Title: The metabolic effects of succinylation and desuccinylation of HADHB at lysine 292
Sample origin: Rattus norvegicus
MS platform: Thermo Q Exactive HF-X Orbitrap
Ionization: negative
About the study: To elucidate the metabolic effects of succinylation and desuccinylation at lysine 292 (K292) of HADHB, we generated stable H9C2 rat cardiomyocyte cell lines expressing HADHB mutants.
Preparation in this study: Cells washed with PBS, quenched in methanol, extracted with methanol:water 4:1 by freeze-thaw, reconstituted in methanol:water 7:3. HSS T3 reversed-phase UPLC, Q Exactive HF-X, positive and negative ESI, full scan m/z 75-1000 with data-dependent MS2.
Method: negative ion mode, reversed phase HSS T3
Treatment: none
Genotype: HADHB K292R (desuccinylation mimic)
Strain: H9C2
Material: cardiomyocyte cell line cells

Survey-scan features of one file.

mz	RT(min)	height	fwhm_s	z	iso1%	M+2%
87.0038	0.25	1.8e6	3	-	-	-
83.0241	0.31	4.8e6	8	1	6	-
109.0395	0.31	1.7e6	9	-	-	-
136.0506	0.31	4.6e5	11	-	-	-
88.0393	0.36	5.8e6	9	-	-	-
88.0393	0.50	5.4e6	17	-	-	-
113.0344	0.50	1.5e6	12	-	-	-
129.0295	0.50	5.1e5	9	-	-	-
134.0348	0.50	4.7e5	7	-	-	-
96.0081	0.51	9.7e5	11	-	-	-
125.0345	0.51	9.6e5	13	-	-	-
99.0189	0.51	6.8e5	8	-	-	-
90.0186	0.51	5.2e5	7	-	-	-
107.0241	0.51	5.1e5	8	-	-	-
108.0194	0.51	4.3e5	8	-	-	-
83.0241	0.53	5.6e6	11	1	4	-
85.0032	0.53	1.3e6	12	-	-	-
95.0240	0.53	1.3e6	26	-	-	-
86.0236	0.53	1.3e6	12	-	-	-
92.0242	0.53	9.1e5	9	-	-	-
91.0027	0.53	4.3e5	6	-	-	-
115.0502	0.54	4.5e5	8	-	-	-
160.8413	0.56	2.1e6	13	-	-	-
162.8381	0.56	1.8e6	6	-	-	-
164.8351	0.56	5.9e5	6	-	-	-
176.9802	0.58	1.7e6	3	-	-	-
374.9847	0.58	6.6e5	3	-	-	-
169.0609	0.58	5.1e5	8	-	-	-
146.9651	0.58	5.0e5	3	-	-	-
171.0270	0.60	4.5e6	4	-	-	-
314.9787	0.60	2.6e6	3	-	-	-
283.0282	0.60	2.3e6	4	-	-	-
396.9807	0.60	2.1e6	3	-	-	-
143.9902	0.60	1.6e6	5	-	-	-
157.0114	0.60	1.4e6	5	-	-	-
183.0266	0.60	9.9e5	3	-	-	-
178.9618	0.60	6.4e5	3	-	-	-
478.9855	0.61	4.4e6	4	-	-	-
362.9807	0.61	3.8e6	4	-	-	-
447.0350	0.61	3.1e6	4	-	-	-
253.0298	0.61	9.5e5	5	-	-	-
920.5451	0.64	3.1e6	3	-	-	-
455.0142	0.64	3.0e6	3	-	-	-
365.0301	0.64	2.1e6	4	-	-	-
619.0208	0.64	1.9e6	3	-	-	-
537.0187	0.64	1.6e6	4	-	-	-
969.0338	0.64	1.6e6	3	-	-	-
88.5601	0.64	1.5e6	3	-	-	-
96.7589	0.64	1.3e6	4	-	-	-
813.0171	0.65	4.6e6	3	-	-	-
756.0380	0.65	3.3e6	3	-	-	-
895.0160	0.65	3.1e6	3	-	-	-
373.0090	0.65	2.7e6	4	-	-	-
79.4484	0.65	2.6e6	3	-	-	-
76.2547	0.65	2.6e6	4	-	-	-
96.7552	0.65	2.2e6	4	-	-	-
209.0032	0.65	2.2e6	4	-	-	-
238.9938	0.65	1.9e6	3	-	-	-
76.2573	0.65	1.5e6	3	-	-	-
117.2559	0.65	1.3e6	3	-	-	-
137.7567	0.65	1.3e6	3	-	-	-
158.2573	0.65	8.9e5	3	-	-	-
145.0974	0.66	2.9e6	4	-	-	-
127.9955	0.66	2.6e6	4	-	-	-
472.6932	0.71	4.9e6	14	-	-	-
440.7174	0.71	3.3e6	13	-	-	-
606.6841	0.71	3.0e6	12	-	-	-
354.7992	0.71	2.9e6	10	-	-	-
378.7414	0.71	2.7e6	11	-	-	-
399.7516	0.71	2.4e6	6	-	-	-
310.7976	0.71	1.6e6	13	-	-	-
368.7530	0.73	5.6e6	5	-	-	-
515.6434	0.73	5.6e6	4	-	-	-
428.7036	0.73	4.5e6	3	-	-	-
404.7326	0.73	4.4e6	5	-	-	-
166.8596	0.73	4.2e6	6	-	-	-
530.6560	0.73	4.0e6	14	-	-	-
296.8379	0.73	3.9e6	4	-	-	-
508.6679	0.73	3.7e6	5	-	-	-
551.6111	0.73	3.7e6	4	-	-	-
553.6123	0.73	3.5e6	4	-	-	-
600.5943	0.73	3.4e6	4	-	-	-
546.6244	0.73	3.2e6	8	-	-	-
306.8222	0.73	3.0e6	14	-	-	-
588.6175	0.73	3.0e6	13	-	-	-
498.6766	0.73	2.8e6	13	-	-	-
455.6885	0.73	2.7e6	4	-	-	-
286.8189	0.73	2.5e6	8	-	-	-
495.6530	0.73	2.3e6	6	-	-	-
566.6253	0.73	2.2e6	4	-	-	-
161.9928	0.73	1.5e6	10	-	-	-
792.4221	0.74	5.9e6	4	-	-	-
340.7358	0.74	5.8e6	4	-	-	-
288.7686	0.74	5.6e6	4	-	-	-
518.6032	0.74	5.6e6	5	-	-	-
332.7496	0.74	5.4e6	4	-	-	-
168.8570	0.74	5.3e6	5	-	-	-
156.8770	0.74	5.3e6	7	-	-	-
516.6048	0.74	5.1e6	4	-	-	-
513.6491	0.74	4.9e6	5	-	-	-
618.5500	0.74	4.8e6	4	-	-	-
308.8185	0.74	4.7e6	4	-	-	-
399.7269	0.74	4.5e6	4	-	-	-
810.3970	0.74	4.5e6	4	-	-	-
404.6848	0.74	4.4e6	5	-	-	-
602.5906	0.74	4.3e6	13	-	-	-
346.7276	0.74	4.3e6	4	-	-	-
228.8124	0.74	4.3e6	5	-	-	-
406.7640	0.74	4.2e6	4	-	-	-
580.5578	0.74	4.1e6	5	-	-	-
494.6523	0.74	3.7e6	5	-	-	-
464.7227	0.74	3.7e6	4	-	-	-
566.5819	0.74	3.4e6	6	-	-	-
398.6952	0.74	3.4e6	4	-	-	-
573.6032	0.74	3.2e6	9	-	-	-
366.7775	0.74	3.1e6	5	-	-	-
488.6636	0.74	2.9e6	7	-	-	-
487.6632	0.74	2.8e6	5	-	-	-
598.6083	0.74	2.7e6	3	-	-	-
492.6526	0.74	2.7e6	4	-	-	-
601.5831	0.74	2.5e6	6	-	-	-
368.7764	0.74	2.5e6	13	-	-	-
639.5484	0.74	2.5e6	5	-	-	-
456.6861	0.74	2.4e6	6	-	-	-
456.6547	0.74	2.4e6	4	-	-	-
297.8822	0.74	1.8e6	9	-	-	-
355.8411	0.74	1.8e6	15	-	-	-
400.6903	0.75	6.0e6	5	-	-	-
353.0086	0.75	4.6e6	4	-	-	-
195.0506	0.75	4.3e6	4	-	-	-
808.3952	0.75	4.2e6	3	-	-	-
556.5949	0.75	4.0e6	6	-	-	-
346.7738	0.75	3.9e6	6	-	-	-
390.7087	0.75	3.7e6	4	-	-	-
112.8951	0.75	3.5e6	6	-	-	-
508.6248	0.75	3.4e6	4	-	-	-
406.7305	0.75	3.1e6	6	-	-	-
402.7355	0.75	3.1e6	5	-	-	-
344.7782	0.75	2.9e6	5	-	-	-
299.8793	0.75	2.5e6	4	-	-	-
464.6409	0.75	2.5e6	4	-	-	-
168.0271	0.75	2.4e6	7	-	-	-
357.8389	0.75	2.2e6	7	-	-	-
400.7220	0.75	2.1e6	10	-	-	-
814.3871	0.75	2.1e6	3	-	-	-
520.6431	0.75	1.9e6	4	-	-	-
512.6507	0.75	1.8e6	12	-	-	-
575.5994	0.75	1.8e6	4	-	-	-
424.7394	0.75	1.8e6	12	-	-	-
499.6754	0.75	1.7e6	3	-	-	-
458.6833	0.75	1.7e6	4	-	-	-
407.7145	0.75	1.6e6	11	-	-	-
458.6528	0.76	5.9e6	4	-	-	-
402.6898	0.76	5.8e6	7	-	-	-
420.1083	0.76	5.8e6	3	-	-	-
506.6234	0.76	5.4e6	4	-	-	-
392.7545	0.76	5.2e6	7	-	-	-
620.5446	0.76	5.0e6	4	-	-	-
462.6432	0.76	4.9e6	5	-	-	-
522.6384	0.76	4.8e6	5	-	-	-
498.6397	0.76	4.4e6	5	-	-	-
545.6242	0.76	4.1e6	4	-	-	-
412.9627	0.76	4.1e6	4	-	-	-
520.6048	0.76	3.3e6	6	-	-	-
288.8161	0.76	3.2e6	6	-	-	-
410.9656	0.76	3.1e6	5	-	-	-
355.0038	0.76	2.7e6	5	-	-	-
616.5482	0.76	2.6e6	7	-	-	-
473.6510	0.76	2.6e6	4	-	-	-
367.7511	0.76	2.4e6	8	-	-	-
483.6718	0.76	2.2e6	12	-	-	-
581.5906	0.76	2.1e6	5	-	-	-
188.0202	0.76	2.0e6	7	-	-	-
119.9458	0.76	2.0e6	4	-	-	-
348.7707	0.76	1.9e6	12	-	-	-
472.9197	0.76	1.9e6	5	-	-	-
525.6269	0.76	1.9e6	4	-	-	-
450.7112	0.76	1.8e6	13	-	-	-
241.9214	0.76	1.8e6	4	-	-	-
464.6886	0.76	1.7e6	10	-	-	-
398.7282	0.77	5.8e6	6	-	-	-
139.9836	0.77	5.8e6	4	-	-	-
225.9852	0.77	5.8e6	9	-	-	-
446.7167	0.77	5.5e6	13	-	-	-
408.7418	0.77	5.2e6	13	-	-	-
448.7143	0.77	4.8e6	13	-	-	-
206.0011	0.77	4.6e6	5	-	-	-
466.6983	0.77	4.3e6	9	-	-	-
92.9212	0.77	4.2e6	6	-	-	-
444.7209	0.77	3.9e6	7	-	-	-
130.0607	0.77	3.8e6	4	-	-	-
334.7948	0.77	2.8e6	13	-	-	-
470.9227	0.77	2.7e6	5	-	-	-
562.6357	0.77	2.2e6	12	-	-	-
438.7206	0.77	2.0e6	11	-	-	-
285.9419	0.77	2.0e6	13	-	-	-
227.9826	0.77	1.7e6	16	-	-	-
308.8006	0.77	1.5e6	14	-	-	-
450.6643	0.77	1.5e6	8	-	-	-
199.0363	0.79	5.6e6	3	-	-	-
94.9166	0.79	4.5e6	13	-	-	-
187.9896	0.79	4.2e6	3	-	-	-
611.1440	0.79	3.4e6	4	-	-	-
283.9440	0.79	3.1e6	5	-	-	-
209.0206	0.79	2.1e6	5	-	-	-
115.0025	0.79	2.0e6	5	-	-	-
302.0657	0.79	1.9e6	5	-	-	-
341.9032	0.79	1.8e6	11	-	-	-
154.8729	0.79	1.6e6	3	-	-	-
243.9522	0.79	1.5e6	3	-	-	-
243.0617	0.79	1.5e6	9	-	-	-
154.0615	0.80	2.3e6	24	-	-	-
203.0200	0.80	1.7e6	6	-	-	-
178.0060	0.80	1.5e6	7	-	-	-
152.8764	0.80	1.2e6	9	-	-	-
137.1302	0.81	5.0e6	4	-	-	-
200.9722	0.81	2.8e6	4	-	-	-
374.8273	0.81	2.5e6	5	-	-	-
376.8470	0.81	2.3e6	8	-	-	-
310.8168	0.81	2.1e6	8	-	-	-
376.8248	0.81	2.0e6	3	-	-	-
610.6740	0.81	2.0e6	4	-	-	-
226.0049	0.81	2.0e6	4	-	-	-
188.0451	0.81	1.7e6	4	-	-	-
364.7798	0.81	1.7e6	7	-	-	-
206.9378	0.81	1.6e6	4	-	-	-
566.6760	0.81	1.5e6	5	-	-	-
610.5687	0.81	1.5e6	6	-	-	-
356.7767	0.81	1.4e6	8	-	-	-
75.0078	0.81	9.2e5	4	-	-	-
258.9134	0.82	5.8e6	5	-	-	-
374.8516	0.82	5.4e6	10	-	-	-
125.0001	0.82	5.1e6	9	-	-	-
318.8854	0.82	4.9e6	4	-	-	-
223.0189	0.82	4.5e6	3	-	-	-
372.8506	0.82	4.3e6	12	-	-	-
316.8716	0.82	4.3e6	7	-	-	-
338.9367	0.82	4.0e6	4	-	-	-
490.7633	0.82	3.9e6	7	-	-	-
492.7616	0.82	3.1e6	9	-	-	-
396.8958	0.82	3.0e6	4	-	-	-
550.7151	0.82	2.9e6	5	-	-	-
430.8094	0.82	2.9e6	7	-	-	-
608.6782	0.82	2.9e6	14	-	-	-
546.7273	0.82	2.2e6	4	-	-	-
318.8673	0.82	2.1e6	10	-	-	-
340.9344	0.82	2.0e6	4	-	-	-
262.9000	0.82	1.8e6	4	-	-	-
454.8529	0.82	1.7e6	4	-	-	-
556.6380	0.82	1.6e6	5	-	-	-
409.7163	0.82	1.5e6	8	-	-	-
398.8951	0.82	1.5e6	4	-	-	-
422.7379	0.82	1.5e6	7	-	-	-
332.8634	0.82	1.4e6	3	-	-	-
250.8420	0.82	1.4e6	9	-	-	-
408.7640	0.84	5.3e6	13	-	-	-
488.7661	0.84	3.2e6	5	-	-	-
379.7409	0.84	2.8e6	10	-	-	-
204.9406	0.84	2.4e6	4	-	-	-
434.7827	0.84	2.4e6	7	-	-	-
381.7375	0.84	2.4e6	5	-	-	-
514.8069	0.84	2.2e6	8	-	-	-
322.8559	0.84	2.1e6	4	-	-	-
350.7614	0.84	2.1e6	5	-	-	-
598.6083	0.84	2.1e6	7	-	-	-
260.9106	0.84	1.9e6	5	-	-	-
405.7164	0.84	1.6e6	5	-	-	-
572.7635	0.84	1.5e6	7	-	-	-
356.8237	0.84	1.4e6	15	-	-	-
580.6431	0.84	1.3e6	8	-	-	-
652.5574	0.84	1.2e6	9	-	-	-
524.6773	0.85	4.3e6	4	-	-	-
96.9865	0.85	3.8e6	15	-	-	-
548.7227	0.85	2.7e6	6	-	-	-
523.6338	0.85	2.1e6	12	-	-	-
264.8964	0.85	1.6e6	4	-	-	-
218.1030	0.85	1.5e6	3	-	-	-
661.5432	0.85	1.4e6	7	-	-	-
632.5654	0.85	1.3e6	7	-	-	-
92.9158	0.85	1.2e6	7	-	-	-
484.6649	0.86	4.4e6	4	-	-	-
642.5806	0.86	3.2e6	13	-	-	-
574.6074	0.86	2.5e6	9	-	-	-
320.8596	0.86	1.6e6	6	-	-	-
210.8303	0.86	1.5e6	8	-	-	-
503.6317	0.86	1.3e6	4	-	-	-
370.7492	0.87	2.4e6	8	-	-	-
556.5958	0.87	2.0e6	3	-	-	-
508.7171	0.87	1.9e6	19	-	-	-
778.4591	0.87	1.9e6	4	-	-	-
380.7396	0.87	1.8e6	7	-	-	-
474.7387	0.87	1.7e6	7	-	-	-
441.7155	0.87	1.7e6	8	-	-	-
566.6254	0.87	1.5e6	4	-	-	-
588.6635	0.87	1.4e6	5	-	-	-
668.5302	0.87	1.4e6	7	-	-	-
296.8685	0.87	1.4e6	16	-	-	-
495.6515	0.87	1.4e6	4	-	-	-
586.6210	0.89	5.1e6	6	-	-	-
117.0181	0.89	4.2e6	7	-	-	-
428.7041	0.89	3.9e6	6	-	-	-
631.5674	0.89	1.6e6	5	-	-	-
520.6431	0.89	1.5e6	4	-	-	-
480.6957	0.89	1.5e6	5	-	-	-
517.6400	0.89	1.4e6	4	-	-	-
398.7530	0.89	1.4e6	4	-	-	-
208.8328	0.89	1.3e6	6	-	-	-
346.7276	0.89	1.2e6	4	-	-	-
170.8541	0.89	9.0e5	6	-	-	-
252.8395	0.89	8.1e5	6	-	-	-
506.6234	0.90	2.6e6	5	-	-	-
646.5682	0.90	2.5e6	6	-	-	-
704.5295	0.90	1.9e6	7	-	-	-
400.7495	0.90	1.7e6	5	-	-	-
762.4922	0.90	1.7e6	6	-	-	-
425.7097	0.90	1.5e6	6	-	-	-
398.6968	0.90	1.4e6	4	-	-	-
492.6543	0.90	1.4e6	4	-	-	-
589.5692	0.90	1.4e6	4	-	-	-
810.3974	0.90	1.2e6	3	-	-	-
566.5819	0.91	1.6e6	4	-	-	-
399.7523	0.91	1.2e6	5	-	-	-
101.0232	0.94	5.4e6	12	-	-	-
255.2320	0.94	4.3e6	5	-	-	-
157.0860	0.94	1.3e6	5	-	-	-
79.9553	0.94	1.1e6	5	-	-	-
233.1550	0.94	1.1e6	4	-	-	-
239.0758	0.95	3.9e6	2	-	-	-
240.9770	0.95	3.8e6	5	-	-	-
115.0390	0.95	3.4e6	5	-	-	-
171.1018	0.95	3.1e6	3	-	-	-
242.0794	0.95	3.0e6	2	-	-	-
112.0506	0.95	2.8e6	5	-	-	-
103.0389	0.95	2.7e6	3	-	-	-
412.9629	0.95	2.6e6	5	-	-	-
129.0547	0.95	2.3e6	10	-	-	-
203.0201	0.95	2.2e6	6	-	-	-
527.9698	0.95	1.8e6	8	-	-	-
113.0233	0.95	1.7e6	6	-	-	-
241.9213	0.95	1.2e6	8	-	-	-
156.9178	0.95	9.4e5	11	-	-	-
505.9884	0.96	5.7e6	4	-	-	-
183.9619	0.96	4.4e6	5	-	-	-
158.8455	0.96	4.1e6	5	-	-	-
280.0347	0.96	3.9e6	4	-	-	-
126.0021	0.96	3.7e6	4	-	-	-
221.9837	0.96	3.2e6	3	-	-	-
140.0105	0.96	2.6e6	6	-	-	-
239.9245	0.96	2.4e6	6	-	-	-
214.0473	0.96	1.9e6	5	-	-	-
220.0320	0.96	1.7e6	6	-	-	-
108.0112	0.96	1.5e6	4	-	-	-
218.1031	0.97	5.9e6	4	-	-	-
277.0330	0.97	4.4e6	5	-	-	-
415.0066	0.97	4.4e6	3	-	-	-
206.0012	0.97	4.0e6	4	-	-	-
244.0218	0.97	3.8e6	4	-	-	-
174.8390	0.97	3.8e6	7	-	-	-
166.0378	0.97	2.8e6	4	-	-	-
301.9236	0.97	2.5e6	4	-	-	-
354.8275	0.97	2.1e6	7	-	-	-
154.0266	0.97	2.0e6	7	-	-	-
477.0063	0.97	1.9e6	5	-	-	-
359.8823	0.97	1.8e6	4	-	-	-
166.8330	0.97	1.7e6	6	-	-	-
170.8325	0.97	1.7e6	8	-	-	-
385.9624	0.97	1.6e6	4	-	-	-
138.9136	0.97	1.6e6	9	-	-	-
168.0351	0.97	1.2e6	4	-	-	-
160.0608	0.97	9.9e5	5	-	-	-
96.9618	0.99	5.0e6	8	-	-	-
136.9165	0.99	4.9e6	10	-	-	-
172.8418	0.99	3.0e6	8	-	-	-
448.7612	0.99	2.8e6	10	-	-	-
287.9856	0.99	2.7e6	4	-	-	-
168.0273	0.99	2.3e6	7	-	-	-
251.9885	0.99	1.7e6	4	-	-	-
176.8359	0.99	1.4e6	4	-	-	-
292.8577	0.99	1.1e6	7	-	-	-
452.8036	1.00	4.8e6	10	-	-	-
252.9040	1.00	4.3e6	10	-	-	-
256.0592	1.00	4.1e6	5	-	-	-
201.8013	1.00	2.9e6	9	-	-	-
232.9013	1.00	2.7e6	4	-	-	-
199.0184	1.00	2.6e6	8	-	-	-
256.8761	1.00	2.5e6	9	-	-	-
254.9018	1.00	2.1e6	4	-	-	-
512.7566	1.00	2.1e6	8	-	-	-
348.8190	1.00	1.9e6	7	-	-	-
336.8397	1.00	1.9e6	5	-	-	-
252.8565	1.00	1.8e6	6	-	-	-
172.8985	1.00	1.8e6	7	-	-	-
258.0564	1.00	1.5e6	4	-	-	-
480.1127	1.00	1.3e6	6	-	-	-
534.7414	1.00	1.1e6	5	-	-	-
259.8079	1.00	1.1e6	7	-	-	-
209.8082	1.00	1.1e6	7	-	-	-
278.8583	1.00	9.3e5	5	-	-	-
110.9843	1.01	5.9e6	13	-	-	-
170.9011	1.01	4.6e6	8	-	-	-
